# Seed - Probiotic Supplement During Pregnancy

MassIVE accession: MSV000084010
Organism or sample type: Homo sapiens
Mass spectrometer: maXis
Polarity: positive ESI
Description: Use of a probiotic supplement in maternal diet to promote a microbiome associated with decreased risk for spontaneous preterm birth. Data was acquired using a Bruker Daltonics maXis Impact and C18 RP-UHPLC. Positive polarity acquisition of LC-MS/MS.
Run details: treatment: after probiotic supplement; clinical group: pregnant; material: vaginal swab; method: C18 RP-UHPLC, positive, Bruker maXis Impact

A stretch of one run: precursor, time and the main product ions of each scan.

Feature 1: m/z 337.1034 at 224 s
#M/Z | Abund
77.0373 | 4
100.9881 | 4
105.0314 | 92
106.0342 | 6
130.0616 | 2
145.0146 | 31
146.0208 | 3
147.9806 | 4
149.0571 | 24
160.9888 | 100
161.9936 | 8
163.0261 | 16
164.0308 | 2
165.9900 | 2
176.0681 | 2
178.9994 | 68
180.0033 | 5
181.0353 | 4
197.0102 | 29
198.0144 | 4
205.0162 | 5
207.0521 | 27
208.0551 | 2
215.0221 | 13
225.0639 | 2
230.0677 | 94
231.0707 | 5
249.0412 | 43
250.0457 | 6
267.0518 | 54
268.0557 | 4
269.0571 | 3
285.0641 | 10
286.0652 | 2
295.0460 | 4
337.1013 | 2

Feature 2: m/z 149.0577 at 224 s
#M/Z | Abund
77.0370 | 30
78.0409 | 2
81.0310 | 2
95.0487 | 4
105.0315 | 100
106.0358 | 7
149.0571 | 17

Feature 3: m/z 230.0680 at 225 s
#M/Z | Abund
77.0375 | 11
92.9988 | 3
100.9898 | 5
105.0317 | 98
106.0346 | 12
117.0013 | 2
145.0163 | 11
147.9807 | 13
149.0574 | 20
150.0622 | 4
160.9583 | 3
160.9888 | 100
161.9918 | 7
163.0244 | 5
165.9902 | 11
178.9999 | 79
179.9720 | 2
180.0002 | 3
184.0038 | 6
197.0104 | 36
198.0154 | 5
215.0205 | 16
216.0240 | 3

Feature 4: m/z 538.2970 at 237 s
#M/Z | Abund
535.7797 | 4
538.2972 | 100

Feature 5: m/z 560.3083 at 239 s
#M/Z | Abund
337.1016 | 8
560.3085 | 100

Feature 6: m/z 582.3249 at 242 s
#M/Z | Abund
582.3207 | 100

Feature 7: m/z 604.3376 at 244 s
#M/Z | Abund
134.9986 | 5
604.3367 | 100

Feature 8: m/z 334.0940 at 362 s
#M/Z | Abund
77.0367 | 3
105.0316 | 76
106.0348 | 6
147.9808 | 1
149.0576 | 100
150.0612 | 11
151.0643 | 1
160.9889 | 49
161.9923 | 3
178.9997 | 30
180.0020 | 3
197.0106 | 15
198.0133 | 2
205.0153 | 1
215.0203 | 5
249.0410 | 7
267.0522 | 4
285.0647 | 1
327.0514 | 2

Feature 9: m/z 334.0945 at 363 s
#M/Z | Abund
77.0365 | 2
105.0315 | 79
106.0350 | 6
147.9813 | 1
149.0575 | 100
150.0608 | 9
160.9890 | 51
161.9911 | 4
164.9814 | 1
178.9995 | 30
180.0032 | 2
197.0101 | 16
198.0130 | 1
205.0155 | 1
215.0209 | 6
223.0270 | 1
249.0407 | 7
267.0515 | 5
285.0616 | 1
327.0519 | 2

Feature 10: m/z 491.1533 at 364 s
#M/Z | Abund
77.0363 | 2
105.0314 | 70
106.0351 | 5
149.0575 | 100
150.0607 | 13
160.9889 | 26
161.9911 | 3
178.9997 | 18
180.0029 | 1
184.0713 | 2
197.0098 | 10
205.0163 | 1
215.0195 | 3
223.0250 | 1
249.0413 | 11
250.0442 | 2
267.0521 | 12
268.0544 | 2
273.0755 | 2
283.0244 | 1
285.0622 | 4
327.0511 | 4
334.0946 | 76
335.0956 | 7
336.0917 | 2
345.0641 | 4
353.0682 | 4
354.0746 | 1
371.0794 | 25
372.0833 | 4
373.0806 | 1
389.0882 | 5
475.1061 | 54
476.1084 | 16
477.1114 | 4
479.0987 | 1

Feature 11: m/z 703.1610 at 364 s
#M/Z | Abund
149.0580 | 11
150.0575 | 2
160.9895 | 4
178.9989 | 7
197.0082 | 2
249.0407 | 12
267.0537 | 7
285.0631 | 3
337.1030 | 10
351.1787 | 2
353.0693 | 4
371.0719 | 2
373.0797 | 5
389.0450 | 100
390.0492 | 18
391.0435 | 34
392.0463 | 7
407.0080 | 3
407.0557 | 90
408.0574 | 20
409.0518 | 21
410.0576 | 6
425.0747 | 2

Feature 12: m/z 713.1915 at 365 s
#M/Z | Abund
149.0599 | 4
160.9885 | 4
178.9993 | 6
249.0429 | 7
267.0559 | 7
337.1017 | 64
338.1060 | 27
371.0769 | 9
381.1249 | 4
391.0389 | 5
399.0750 | 100
400.0794 | 20
417.0808 | 17
418.0875 | 4

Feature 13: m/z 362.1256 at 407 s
#M/Z | Abund
77.0374 | 2
105.0316 | 100
106.0347 | 10
160.9890 | 29
161.9925 | 3
163.0730 | 53
164.0770 | 7
178.9993 | 22
180.0018 | 2
197.0104 | 11
198.0154 | 1
201.0170 | 1
215.0212 | 4
243.0968 | 13
283.0273 | 1
295.0836 | 1
323.0558 | 1
341.0700 | 2

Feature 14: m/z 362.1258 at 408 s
#M/Z | Abund
77.0356 | 3
105.0311 | 100
106.0360 | 7
160.9888 | 27
161.9937 | 2
163.0732 | 53
164.0752 | 3
178.9991 | 16
180.0007 | 3
197.0092 | 8
215.0209 | 5
243.0971 | 20
283.0283 | 4
301.0338 | 3

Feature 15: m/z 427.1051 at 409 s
#M/Z | Abund
105.0316 | 76
160.9895 | 100
161.9994 | 6
163.0726 | 57
179.0004 | 58
197.0117 | 29
198.0108 | 8
215.0203 | 11
283.0293 | 5
301.0380 | 5
305.0670 | 11
319.1913 | 17
320.1888 | 6
323.0725 | 6
365.1333 | 8
381.0945 | 26
399.1108 | 25
427.1012 | 23

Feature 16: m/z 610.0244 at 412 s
#M/Z | Abund
89.0577 | 2
121.0628 | 2
124.0788 | 1
133.0837 | 2
144.0731 | 1
147.0779 | 1
177.1100 | 1
199.0926 | 1
227.1263 | 1
247.2046 | 2
271.1461 | 1
287.1452 | 1
291.2280 | 1
363.1781 | 1
375.2025 | 1
407.2012 | 1
451.2223 | 1
495.2506 | 2
566.0060 | 1
566.3310 | 1
581.3173 | 1
595.3361 | 1
606.4373 | 1
608.0161 | 4
608.3524 | 7
610.0217 | 100

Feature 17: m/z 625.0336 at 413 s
#M/Z | Abund
331.9509 | 1
393.9696 | 2
413.9740 | 2
415.9688 | 1
455.9903 | 2
475.9928 | 2
477.9893 | 5
540.0040 | 12
541.0083 | 2
558.0154 | 4
622.0279 | 100
623.0311 | 21
625.0326 | 13

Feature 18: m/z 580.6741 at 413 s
#M/Z | Abund
87.0409 | 1
89.0576 | 2
102.0669 | 1
121.0614 | 2
133.0834 | 3
144.0748 | 1
146.0927 | 1
149.0966 | 1
165.0884 | 1
177.1117 | 1
188.1005 | 1
221.1349 | 1
232.1332 | 1
233.0696 | 1
247.2066 | 2
271.1501 | 1
407.2069 | 1
451.2310 | 1
452.2286 | 1
495.2621 | 1
529.2957 | 1
536.9781 | 1
551.3060 | 1
578.3650 | 2
578.6683 | 10
578.8654 | 2
578.9991 | 8
580.6714 | 100

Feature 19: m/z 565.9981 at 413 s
#M/Z | Abund
89.0586 | 3
121.0619 | 1
124.0805 | 1
133.0848 | 5
144.0744 | 2
163.1103 | 1
165.0891 | 1
177.1086 | 3
233.0662 | 1
247.2045 | 1
291.2321 | 1
321.1290 | 1
363.1779 | 1
407.2062 | 3
419.2224 | 1
451.2294 | 2
495.2551 | 1
507.2842 | 1
524.2692 | 1
563.9858 | 14
564.3265 | 10
565.9949 | 100

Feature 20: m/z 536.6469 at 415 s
#M/Z | Abund
89.0585 | 4
121.0616 | 3
124.0785 | 1
133.0841 | 5
144.0772 | 3
147.0768 | 2
166.0870 | 1
177.1104 | 2
184.1029 | 1
189.0394 | 1
233.0670 | 1
247.2061 | 2
287.1496 | 1
375.1905 | 2
407.2082 | 2
419.2291 | 2
451.2303 | 2
495.2567 | 2
525.2856 | 2
534.3305 | 4
534.6379 | 17
534.8338 | 2
534.9729 | 13
536.6444 | 100

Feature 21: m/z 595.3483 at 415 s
#M/Z | Abund
121.0609 | 2
124.0787 | 2
133.0829 | 2
247.2017 | 2
479.2484 | 2
551.3203 | 7
551.6515 | 3
593.3414 | 6
593.6758 | 4
595.3489 | 100

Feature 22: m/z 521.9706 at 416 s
#M/Z | Abund
89.0586 | 2
102.0649 | 4
121.0629 | 3
133.0842 | 4
146.0919 | 2
147.0778 | 3
155.0648 | 2
170.0911 | 2
177.1114 | 3
184.0737 | 2
196.0846 | 2
214.1155 | 2
233.0687 | 2
247.2058 | 2
271.1471 | 2
277.0938 | 4
331.1740 | 3
359.2029 | 2
407.2040 | 4
451.2286 | 2
463.2464 | 2
519.3743 | 4
519.9615 | 19
520.2982 | 16
521.9690 | 100

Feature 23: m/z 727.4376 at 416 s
#M/Z | Abund
89.0573 | 1
124.0789 | 1
133.0847 | 1
177.1114 | 1
247.2046 | 1
291.2292 | 1
724.4337 | 1
724.9224 | 1
727.4343 | 100

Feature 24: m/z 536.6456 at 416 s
#M/Z | Abund
121.0631 | 4
184.0717 | 10
218.1083 | 3
407.2005 | 5
463.2527 | 4
534.3437 | 9
534.6345 | 18
534.8372 | 8
534.9745 | 11
536.6449 | 100

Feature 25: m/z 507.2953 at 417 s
#M/Z | Abund
121.0625 | 4
124.0850 | 3
131.0558 | 3
133.0838 | 9
165.0882 | 3
233.0678 | 3
259.0798 | 3
262.1281 | 3
277.0940 | 5
341.1328 | 4
441.2307 | 4
449.2329 | 3
451.2335 | 6
452.2259 | 3
463.7542 | 3
479.2540 | 3
495.2494 | 4
505.2903 | 28
507.2944 | 100

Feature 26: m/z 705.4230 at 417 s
#M/Z | Abund
89.0581 | 1
133.0834 | 2
177.1104 | 1
247.2042 | 1
702.4136 | 1
702.9123 | 1
705.4216 | 100

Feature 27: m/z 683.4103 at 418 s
#M/Z | Abund
89.0580 | 1
121.0636 | 1
133.0832 | 1
177.1095 | 1
247.2039 | 1
680.3998 | 1
680.8951 | 1
683.4081 | 100

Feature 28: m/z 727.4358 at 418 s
#M/Z | Abund
89.0589 | 1
133.0831 | 2
144.0751 | 1
165.0917 | 1
166.0869 | 1
177.1081 | 1
407.2141 | 1
661.3997 | 2
661.8945 | 1
662.4003 | 1
669.3773 | 1
683.4106 | 1
724.4224 | 1
724.9267 | 1
725.4307 | 1
727.4343 | 100

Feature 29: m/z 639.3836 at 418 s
#M/Z | Abund
89.0579 | 1
121.0629 | 1
124.0777 | 1
133.0834 | 2
177.1105 | 1
247.2034 | 1
291.2278 | 1
596.3303 | 1
596.8339 | 1
636.3746 | 1
636.8696 | 1
637.3796 | 1
639.3812 | 100

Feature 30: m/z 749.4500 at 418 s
#M/Z | Abund
133.0843 | 4
166.0898 | 1
177.1078 | 2
371.1545 | 1
661.4081 | 1
683.4001 | 3
683.9172 | 3
691.4062 | 2
691.8942 | 1
746.4373 | 1
746.9427 | 1
749.4478 | 100

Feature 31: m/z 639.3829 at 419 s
#M/Z | Abund
121.0644 | 1
133.0838 | 1
247.2029 | 1
596.3332 | 1
636.3757 | 1
636.8687 | 1
637.3717 | 1
639.3821 | 100

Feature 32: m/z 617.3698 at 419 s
#M/Z | Abund
89.0588 | 1
121.0617 | 1
133.0837 | 2
247.2039 | 1
289.9413 | 1
331.9520 | 1
351.9576 | 1
393.9695 | 2
413.9740 | 1
415.9714 | 1
455.9865 | 2
457.9841 | 1
475.9923 | 2
477.9895 | 3
540.0056 | 7
541.0067 | 1
558.0208 | 2
574.3217 | 1
614.3564 | 2
614.8648 | 1
615.3656 | 1
617.3690 | 100

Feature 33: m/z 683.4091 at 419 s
#M/Z | Abund
133.0824 | 2
177.1120 | 1
341.2710 | 1
463.2490 | 1
573.3641 | 1
595.3669 | 1
617.3704 | 2
617.8725 | 1
620.3422 | 1
639.8793 | 1
680.3909 | 1
680.9034 | 1
681.4078 | 1
683.4088 | 100

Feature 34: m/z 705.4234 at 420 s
#M/Z | Abund
133.0836 | 3
247.2035 | 1
365.1325 | 1
423.2001 | 1
595.8476 | 1
639.3846 | 3
647.8720 | 1
702.4226 | 2
702.9058 | 2
703.3945 | 1
705.4222 | 100

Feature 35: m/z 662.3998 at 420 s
#M/Z | Abund
89.0587 | 3
121.0628 | 4
133.0852 | 3
147.0809 | 2
166.0854 | 2
261.1037 | 3
441.2574 | 2
595.3677 | 2
595.8633 | 3
596.3674 | 3
617.3691 | 2
658.8748 | 3
659.0547 | 3
659.3964 | 5
659.7488 | 3
660.3881 | 2
660.8915 | 4
662.3981 | 100

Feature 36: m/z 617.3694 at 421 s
#M/Z | Abund
121.0630 | 1
133.0830 | 1
191.9569 | 1
247.2055 | 1
248.9802 | 1
267.9437 | 1
268.9855 | 1
269.9336 | 1
270.9781 | 1
274.9306 | 1
287.9476 | 1
289.9400 | 2
290.9252 | 1
291.9377 | 1
311.9470 | 1
331.9515 | 3
337.1033 | 5
338.1042 | 1
349.9614 | 1
351.9614 | 2
391.9650 | 1
393.9678 | 7
413.9783 | 5
415.9688 | 4
455.9880 | 7
457.9794 | 1
475.9927 | 6
477.9874 | 10
494.0036 | 1
540.0032 | 29
558.0179 | 7
574.3134 | 1
614.3627 | 1
614.8611 | 2
615.3635 | 2
617.3684 | 100

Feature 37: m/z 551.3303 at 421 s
#M/Z | Abund
85.0982 | 1
89.0566 | 1
121.0634 | 1
133.0857 | 1
147.0793 | 1
177.1112 | 1
199.0927 | 1
243.1166 | 1
247.2071 | 1
287.1448 | 1
375.2026 | 1
419.2203 | 1
488.2575 | 1
508.2760 | 1
548.3218 | 2
548.8231 | 1
549.3198 | 1
551.3285 | 100

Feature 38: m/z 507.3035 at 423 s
#M/Z | Abund
89.0583 | 3
121.0643 | 2
133.0846 | 2
149.0606 | 2
188.9140 | 1
273.1288 | 2
287.1462 | 1
504.2982 | 4
504.7919 | 2
505.3076 | 2
507.3023 | 100

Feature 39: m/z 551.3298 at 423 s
#M/Z | Abund
133.0826 | 3
461.2576 | 3
548.3305 | 3
549.3154 | 4
551.3301 | 100

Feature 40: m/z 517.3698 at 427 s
#M/Z | Abund
385.1828 | 2
517.3696 | 100
